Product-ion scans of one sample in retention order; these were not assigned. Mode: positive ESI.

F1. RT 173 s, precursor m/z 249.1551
110.0248:72 112.0741:59 129.1036:100 141.1021:45 157.1409:49 166.0857:53 166.9375:45 193.1021:48 222.1278:47 240.1393:67

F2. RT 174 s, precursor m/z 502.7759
145.0985:92 155.0827:70 173.0938:100 189.1257:98 273.1210:70 313.1911:97 384.2278:65 387.2096:59 399.7122:80 408.7157:66

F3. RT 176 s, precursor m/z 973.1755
252.1396:100 414.2478:55 483.4903:55 501.1878:76 546.2916:55 597.6112:64 697.3723:58 761.2946:62 823.2672:61 825.5186:65

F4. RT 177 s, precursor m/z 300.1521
119.0488:26 120.0808:65 123.0440:13 129.1035:24 136.0762:88 165.0551:27 172.1156:14 182.0844:35 197.1049:100 214.1325:51

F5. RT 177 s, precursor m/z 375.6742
104.0540:26 120.0814:23 129.1031:100 173.1264:45 185.0566:30 209.1029:30 225.1336:24 240.1376:26 256.1345:26 371.2398:29

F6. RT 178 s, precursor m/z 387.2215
110.0711:94 120.0810:82 129.1012:77 136.0746:65 159.0914:51 187.1076:48 215.1394:100 291.1476:100 337.6922:50 372.2108:48

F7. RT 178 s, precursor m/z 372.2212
129.1016:30 136.0741:24 171.1176:26 173.1298:100 186.1255:34 215.1387:17 229.1562:46 241.1180:18 348.2375:18 349.1443:17

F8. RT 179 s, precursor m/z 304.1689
118.0677:52 120.0801:72 129.1041:78 132.0814:84 136.0753:59 146.0607:68 159.0930:54 188.0724:100 230.1422:59 271.0771:67

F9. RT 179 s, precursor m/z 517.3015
104.0528:88 115.0906:75 129.1032:89 136.0755:96 155.0839:90 171.0758:93 186.0925:80 201.1247:77 269.1297:100 287.1447:81

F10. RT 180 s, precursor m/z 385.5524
129.1031:65 156.0834:31 201.1228:48 215.1406:100 297.0017:29 307.1794:30 314.1841:32 328.1678:30 356.2066:32 357.2155:29

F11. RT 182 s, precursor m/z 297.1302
120.0818:100 136.0805:43 139.1073:37 166.0874:58 168.0347:35 187.0168:35 215.0272:35 220.0297:38 279.9086:38 281.2012:38

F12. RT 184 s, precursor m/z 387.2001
120.0812:26 129.1007:41 136.0746:26 143.1204:23 157.0967:19 159.0921:18 215.1385:100 229.1545:88 278.1548:18 346.1683:23

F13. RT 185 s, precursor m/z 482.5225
120.0804:90 132.1019:49 155.0830:48 203.1068:100 211.1476:53 227.1719:72 247.1068:65 265.1572:51 474.2271:67 480.2249:58

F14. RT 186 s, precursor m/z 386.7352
115.0842:49 120.0819:48 129.1024:100 136.0748:39 141.1044:40 185.1711:37 201.1263:91 229.1577:59 275.1712:51 314.1241:56

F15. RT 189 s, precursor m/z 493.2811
102.0527:57 110.0719:58 115.0863:57 120.0814:100 129.1036:73 136.0779:77 166.0876:79 269.1662:55 278.1326:58 326.2135:75

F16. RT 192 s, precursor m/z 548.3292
132.1072:32 171.1135:29 199.1818:100 203.1027:32 215.1413:28 227.1766:42 328.2307:29 510.2908:37 519.0272:37 539.3184:31

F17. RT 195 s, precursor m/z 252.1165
120.0851:44 134.0442:55 154.0808:45 162.9400:71 177.0769:75 185.0840:51 208.0638:48 215.9337:45 216.9362:100 231.9330:47

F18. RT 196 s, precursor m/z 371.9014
120.0843:65 129.1044:45 132.1029:65 143.1188:100 171.1148:96 181.0610:42 185.1288:44 233.1353:64 243.1358:66 261.1248:65

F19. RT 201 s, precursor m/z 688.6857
159.0964:35 188.0736:67 205.0975:85 206.1061:37 359.1704:33 485.2395:100 486.2590:41 488.2488:38 556.2797:65 686.4171:35

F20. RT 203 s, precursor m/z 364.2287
110.0724:45 120.0814:100 130.0669:35 156.0791:46 173.1300:65 199.1818:49 257.0995:36 284.1715:37 285.1389:39 300.1596:34

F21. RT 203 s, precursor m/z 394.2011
103.0561:28 120.0816:27 129.1033:41 156.1030:52 184.0954:29 201.1258:100 250.0055:28 286.1184:28 310.0129:27 328.0284:30

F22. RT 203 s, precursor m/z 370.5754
116.0761:48 129.1003:77 155.0803:56 218.1513:60 234.0017:33 243.1340:34 284.1251:100 299.1334:51 355.2861:40 356.2899:40

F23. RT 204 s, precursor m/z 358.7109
120.0817:27 128.1068:16 173.1298:100 174.1307:15 185.1074:11 195.1120:14 237.1366:30 254.1633:39 255.1711:23 259.1541:25

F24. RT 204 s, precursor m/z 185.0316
101.9515:63 101.9663:39 108.0450:98 109.9913:32 124.9759:42 133.9815:100 137.0054:77 155.0166:38 156.0127:48 173.0245:53

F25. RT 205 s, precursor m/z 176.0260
108.0448:52 108.9988:34 115.9698:37 116.9354:38 120.9517:32 140.9620:52 155.0137:41 156.0132:60 156.9621:100 174.0732:48

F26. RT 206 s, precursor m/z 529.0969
102.0552:21 120.0833:21 129.1030:18 132.1014:20 136.0765:25 173.1291:17 201.1270:18 234.1295:15 276.0441:100 277.0464:20

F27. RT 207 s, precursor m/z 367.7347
104.0528:26 120.0841:33 129.1022:35 157.1328:33 173.1296:34 187.0712:27 207.1245:26 235.1213:100 294.1912:26 306.1570:29

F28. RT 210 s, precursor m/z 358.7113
113.0720:14 120.0824:42 128.1067:13 173.1294:100 185.1045:22 201.1286:16 237.1369:30 254.1613:52 255.1611:13 263.1425:26

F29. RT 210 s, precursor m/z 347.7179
120.0822:100 132.1018:52 136.0812:47 142.0759:28 178.1378:40 201.1261:64 221.8994:28 251.1517:34 259.7183:27 289.1088:28

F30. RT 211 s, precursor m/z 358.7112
116.0708:48 120.0798:48 136.0749:32 173.1285:100 211.1625:30 233.8982:28 237.1342:47 238.1420:33 247.1568:27 340.1736:27

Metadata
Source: Homo sapiens
Instrument: maXis
Run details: material: sputum; extract: ethyl acetate then methanol; method: Bruker maXis qTOF, positive mode, LC-MS/MS; clinical group: cystic fibrosis
Project: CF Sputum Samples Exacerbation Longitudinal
